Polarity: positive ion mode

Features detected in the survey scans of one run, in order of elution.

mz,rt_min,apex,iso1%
573.398,14.18,1.5e2,-
649.413,14.18,1.3e2,57
743.484,14.18,7.2e1,-
657.304,14.18,7.1e1,45
315.195,14.18,5.6e1,-
613.390,14.18,5.3e1,-
337.155,14.18,4.6e1,-
328.270,14.18,4.3e1,-
709.476,14.18,4.3e1,-
672.418,14.18,1.1e2,-
435.289,14.18,6.0e1,-
740.520,14.18,4.3e1,-
688.423,14.18,3.5e1,-
710.468,14.18,3.5e1,-
595.473,14.19,7.3e1,-
772.480,14.19,6.0e1,-
181.122,14.19,5.4e1,-
280.239,14.19,4.8e1,-
415.248,14.19,3.6e1,-
598.405,14.20,1.3e2,-
796.525,14.20,6.5e1,56
665.406,14.20,6.3e1,-
382.247,14.20,4.7e1,-
377.221,14.20,4.2e1,-
140.998,14.20,3.6e1,-
167.108,14.20,3.5e1,-
317.212,14.21,1.3e2,33
607.116,14.21,4.1e1,-
409.266,14.21,3.8e1,-
605.379,14.21,3.6e1,-
573.393,14.22,1.6e2,50
263.237,14.22,1.4e2,23
673.429,14.22,9.4e1,-
812.515,14.22,7.7e1,-
487.222,14.22,6.7e1,-
780.550,14.22,5.9e1,-
343.225,14.22,4.9e1,-
339.280,14.22,4.8e1,-
647.398,14.22,4.3e1,-
632.406,14.23,1.2e2,-
743.474,14.23,7.8e1,-
233.150,14.23,4.2e1,-
672.421,14.24,9.7e1,-
818.482,14.24,6.3e1,-
299.200,14.24,5.9e1,-
365.246,14.24,5.5e1,-
614.402,14.24,5.3e1,-
587.411,14.24,4.4e1,-
513.240,14.24,4.3e1,45
801.478,14.24,1.5e2,48
709.469,14.24,4.7e1,-
613.390,14.24,4.0e1,-
102.127,14.24,3.7e1,-
778.536,14.25,7.1e1,-
149.022,14.25,6.1e1,-
501.357,14.25,6.0e1,37
645.401,14.25,5.0e1,-
529.387,14.25,4.1e1,-
328.264,14.25,3.8e1,-
661.419,14.25,3.4e1,-
355.281,14.26,8.5e1,30
381.243,14.26,6.5e1,-
519.402,14.26,4.3e1,-
507.184,14.27,1.3e2,-
451.279,14.27,4.3e1,-
391.279,14.27,3.9e1,-
585.213,14.27,3.9e1,-
315.193,14.28,4.7e1,-
316.202,14.28,4.3e1,-
662.431,14.28,4.2e1,-
317.212,14.29,9.9e1,-
572.473,14.29,6.0e1,-
140.994,14.29,5.4e1,-
102.129,14.29,4.2e1,-
585.224,14.29,4.1e1,-
244.952,14.29,3.8e1,-
450.270,14.30,1.1e2,-
487.347,14.30,4.6e1,-
508.187,14.30,3.9e1,-
399.315,14.30,3.8e1,-
953.454,14.30,5.8e1,-
665.417,14.30,4.4e1,-
687.277,14.31,4.0e1,-
139.987,14.31,3.9e1,-
708.478,14.31,3.6e1,-
506.187,14.32,8.2e1,-
818.486,14.33,6.3e1,-
671.283,14.33,5.1e1,-
432.259,14.34,1.0e2,-
743.473,14.34,4.7e1,-
480.307,14.34,3.4e1,-
779.534,14.35,4.6e1,-
399.310,14.36,3.9e1,-
709.478,14.36,3.9e1,71
781.559,14.36,3.8e1,-
242.956,14.37,1.1e2,-
817.490,14.37,1.0e2,-
605.112,14.37,7.1e1,-
244.954,14.37,4.3e1,-
595.478,14.38,6.8e1,-
654.269,14.39,1.7e2,-
657.290,14.39,1.0e2,36
898.532,14.39,5.3e1,-
607.109,14.39,4.4e1,-
111.520,14.39,4.0e1,-
328.265,14.39,3.9e1,-
672.303,14.40,5.0e1,-
801.493,14.41,6.8e1,-
533.373,14.41,3.7e1,-
487.223,14.41,7.0e1,-
687.290,14.41,5.7e1,-
328.269,14.41,3.7e1,-
671.294,14.42,1.2e2,-
672.290,14.42,4.7e1,-
670.284,14.42,4.1e1,-
632.403,14.43,5.3e1,-
717.425,14.43,5.1e1,-
638.440,14.44,6.9e1,-
243.885,14.44,6.2e1,-
672.420,14.45,4.2e1,-
339.283,14.45,4.0e1,-
639.428,14.45,3.8e1,-
494.325,14.46,4.9e1,-
177.054,14.47,7.0e1,-
595.468,14.47,6.5e1,-
740.518,14.47,4.6e1,56
596.480,14.47,4.2e1,-
229.142,14.47,3.9e1,-
487.227,14.47,7.0e1,-
269.176,14.47,4.1e1,-
607.290,14.48,4.5e1,-
744.492,14.48,3.5e1,-
139.990,14.48,3.4e1,-
244.954,14.49,3.4e1,-
703.293,14.50,4.6e1,-
800.485,14.52,1.2e2,-
636.268,14.52,6.0e1,-
953.447,14.52,5.9e1,-
140.995,14.52,3.7e1,-
732.557,14.53,6.4e1,-
480.305,14.53,4.3e1,-
145.956,14.53,3.7e1,-
256.263,14.54,1.2e2,-
572.476,14.54,7.0e1,-
687.302,14.54,5.0e1,-
659.269,14.54,4.8e1,-
708.465,14.54,4.4e1,-
801.475,14.55,8.6e1,-
794.515,14.55,5.8e1,-
795.506,14.55,3.8e1,-
433.267,14.55,3.7e1,-
826.527,14.55,3.6e1,-
784.481,14.56,8.5e1,55
812.509,14.56,4.2e1,-
625.440,14.56,3.9e1,-
391.282,14.56,3.6e1,-
638.434,14.57,6.3e1,-
639.424,14.57,5.0e1,-
607.302,14.57,4.2e1,-
729.453,14.57,3.9e1,-
953.459,14.57,3.8e1,-
583.416,14.58,1.1e2,-
817.491,14.58,8.8e1,-
487.222,14.58,8.1e1,-
640.289,14.58,6.4e1,-
687.285,14.58,5.7e1,-
582.406,14.58,4.4e1,-
598.416,14.59,7.8e1,-
780.552,14.59,5.5e1,-
740.515,14.59,5.0e1,-
349.201,14.59,3.9e1,-
557.396,14.59,3.5e1,-
597.416,14.59,1.2e2,-
584.422,14.59,7.6e1,-
656.427,14.59,7.4e1,-
581.410,14.59,7.4e1,-
689.411,14.59,5.1e1,-
367.258,14.59,3.6e1,-
634.421,14.60,1.1e2,-
707.465,14.60,7.9e1,-
572.466,14.60,7.3e1,-
601.422,14.61,1.7e2,38
778.538,14.61,5.5e1,-
451.281,14.61,4.3e1,-
315.198,14.61,4.1e1,-
631.403,14.62,1.1e2,-
381.243,14.62,7.8e1,40
607.111,14.62,4.6e1,-
738.499,14.62,4.5e1,-
655.276,14.62,4.1e1,-
618.427,14.63,1.5e2,-
643.280,14.63,4.8e1,47
598.402,14.63,4.0e1,-
817.482,14.64,8.2e1,59
581.405,14.64,6.8e1,-
635.420,14.64,3.8e1,-
709.483,14.65,5.5e1,-
573.482,14.65,5.0e1,30
585.426,14.65,3.8e1,-
989.551,14.65,4.0e1,-
796.525,14.65,3.8e1,-
742.296,14.65,3.6e1,-
740.512,14.66,5.6e1,-
293.231,14.66,5.0e1,-
265.271,14.66,4.2e1,-
785.494,14.66,4.1e1,-
541.390,14.67,1.7e2,-
627.282,14.67,1.2e2,-
631.398,14.67,9.7e1,-
703.435,14.67,3.6e1,-
745.456,14.68,6.3e1,-
626.274,14.68,6.3e1,-
480.304,14.68,3.5e1,-
238.180,14.69,5.7e1,-
294.246,14.69,4.9e1,-
729.454,14.69,4.1e1,-
703.452,14.69,3.9e1,-
264.540,14.70,1.6e2,-
263.957,14.70,1.1e2,-
264.866,14.70,1.0e2,-
738.488,14.70,9.0e1,-
721.443,14.70,5.8e1,-
560.404,14.70,4.9e1,-
223.188,14.70,4.5e1,-
605.114,14.71,5.9e1,47
710.493,14.71,5.0e1,-
278.250,14.71,1.8e2,-
542.392,14.71,7.6e1,-
328.251,14.71,7.1e1,-
326.237,14.71,4.7e1,-
310.239,14.72,1.6e2,-
559.400,14.72,1.2e2,-
595.467,14.72,7.7e1,-
817.486,14.72,7.3e1,-
759.428,14.73,9.6e1,-
643.456,14.73,4.8e1,-
494.320,14.73,4.1e1,-
724.481,14.73,3.6e1,-
572.464,14.74,6.6e1,-
794.505,14.74,6.4e1,-
263.553,14.74,6.1e1,-
732.555,14.74,5.7e1,-
689.396,14.74,5.2e1,-
671.288,14.74,4.9e1,-
236.166,14.74,4.3e1,-
767.496,14.74,3.7e1,-
571.473,14.75,1.4e2,-
311.245,14.75,4.8e1,-
278.248,14.76,1.5e2,-
759.418,14.76,8.0e1,-
740.523,14.76,4.7e1,-
729.445,14.76,4.2e1,-
245.208,14.76,3.8e1,-
247.228,14.76,3.6e1,-
263.960,14.77,1.1e2,-
752.490,14.77,4.5e1,54
641.302,14.77,4.4e1,-
673.271,14.77,3.4e1,-
794.516,14.77,6.7e1,-
766.494,14.77,4.3e1,-
687.297,14.78,7.3e1,-
572.474,14.78,6.1e1,-
795.501,14.78,3.8e1,-
617.418,14.79,1.5e2,-
659.311,14.79,5.4e1,-
707.470,14.80,7.0e1,-
605.108,14.80,7.0e1,-
898.528,14.80,3.9e1,-
507.181,14.81,7.7e1,-
450.264,14.81,7.3e1,-
284.289,14.81,6.0e1,-
270.282,14.82,1.2e2,-
745.469,14.82,7.6e1,49
785.484,14.83,1.2e2,51
595.472,14.83,9.3e1,-
607.289,14.83,4.7e1,-
685.281,14.83,6.2e1,54
731.464,14.83,5.5e1,-
689.407,14.83,5.1e1,-
585.443,14.83,3.5e1,-
245.877,14.83,3.5e1,-
707.458,14.84,7.0e1,-
573.489,14.84,3.8e1,39
583.435,14.85,1.3e2,-
649.411,14.85,7.3e1,53
656.278,14.85,4.3e1,-
714.507,14.85,3.7e1,-
399.255,14.85,3.5e1,-
786.486,14.86,8.3e1,-
746.487,14.86,4.8e1,-
607.111,14.86,4.2e1,-
829.499,14.86,4.1e1,-
313.272,14.87,5.2e1,-
709.480,14.88,5.4e1,-
724.494,14.88,4.4e1,-
391.280,14.88,3.8e1,-
624.292,14.88,1.1e2,-
450.271,14.89,7.8e1,-
745.470,14.89,6.2e1,-
729.454,14.89,5.3e1,-
182.962,14.90,7.4e1,-
243.885,14.90,7.0e1,-
618.425,14.90,4.2e1,-
727.497,14.90,3.5e1,-
608.267,14.91,1.6e2,-
487.222,14.91,1.1e2,-
507.187,14.91,8.4e1,-
143.960,14.91,7.1e1,-
337.165,14.91,6.1e1,-
597.489,14.91,6.0e1,-
184.986,14.91,5.8e1,-
765.467,14.91,5.6e1,55
242.959,14.91,5.5e1,-
731.471,14.91,4.6e1,-
819.471,14.91,4.3e1,-
830.503,14.91,3.6e1,-
263.240,14.92,1.7e2,-
845.497,14.92,8.1e1,-
897.538,14.92,7.6e1,-
494.324,14.92,4.6e1,-
740.526,14.92,4.2e1,-
229.143,14.92,4.1e1,-
846.490,14.92,3.5e1,-
605.110,14.93,6.4e1,-
281.247,14.93,6.0e1,-
743.494,14.93,5.0e1,-
799.473,14.93,4.9e1,-
245.881,14.93,4.5e1,-
778.518,14.93,3.9e1,-
101.967,14.93,3.6e1,-
748.479,14.94,1.3e2,42
840.532,14.94,6.2e1,-
354.332,14.94,6.1e1,-
489.346,14.94,3.9e1,-
803.481,14.95,4.3e1,-
976.557,14.95,3.8e1,-
139.991,14.95,3.5e1,-
987.610,14.96,4.8e1,-
641.279,14.97,7.2e1,-
642.274,14.97,3.6e1,-
145.955,14.97,3.6e1,-
699.271,14.98,1.7e2,-
762.206,14.98,6.8e1,-
354.328,14.98,5.5e1,-
993.572,14.98,5.0e1,-
706.271,14.98,4.9e1,-
758.554,14.98,3.7e1,-
115.965,14.99,1.3e2,-
667.255,14.99,8.5e1,-
697.269,14.99,6.9e1,-
1292.540,14.99,5.9e1,-
609.449,14.99,5.2e1,-
780.555,14.99,4.9e1,-
960.358,14.99,4.0e1,58
622.543,15.00,1.5e2,-
683.271,15.00,1.0e2,-
1229.537,15.00,8.0e1,87
506.197,15.00,6.1e1,-
1271.517,15.00,5.7e1,104
1350.445,15.00,4.9e1,65
1305.519,15.00,4.5e1,-
649.411,15.00,4.4e1,-
1279.499,15.00,1.6e2,82
1255.520,15.00,1.3e2,99
668.262,15.00,9.9e1,-
720.268,15.00,9.6e1,-
722.282,15.00,7.4e1,-
1309.540,15.00,5.9e1,-
716.264,15.00,5.8e1,-
628.501,15.00,5.7e1,-
753.264,15.00,5.6e1,-
676.200,15.00,5.5e1,-
1297.478,15.00,5.5e1,89
1347.440,15.00,5.3e1,-
1308.552,15.00,5.1e1,110
728.297,15.00,5.0e1,-
662.296,15.00,4.8e1,-
723.272,15.00,4.6e1,-
1246.531,15.01,1.5e2,76
1069.531,15.01,1.3e2,-
1273.529,15.01,1.2e2,86
691.265,15.01,1.1e2,-
717.276,15.01,9.7e1,-
662.280,15.01,6.1e1,-
738.276,15.01,5.9e1,-
696.299,15.01,5.6e1,-
824.550,15.01,4.9e1,-
1323.523,15.01,4.4e1,-
758.275,15.01,4.2e1,-
626.070,15.02,1.7e2,-
710.286,15.02,1.3e2,52
709.272,15.02,1.2e2,-
717.266,15.02,1.0e2,-
743.475,15.02,9.3e1,-
1289.531,15.02,8.9e1,78
729.177,15.02,6.5e1,-
698.270,15.02,5.4e1,-
507.196,15.02,5.3e1,-
610.438,15.02,4.4e1,-
645.412,15.02,4.2e1,-
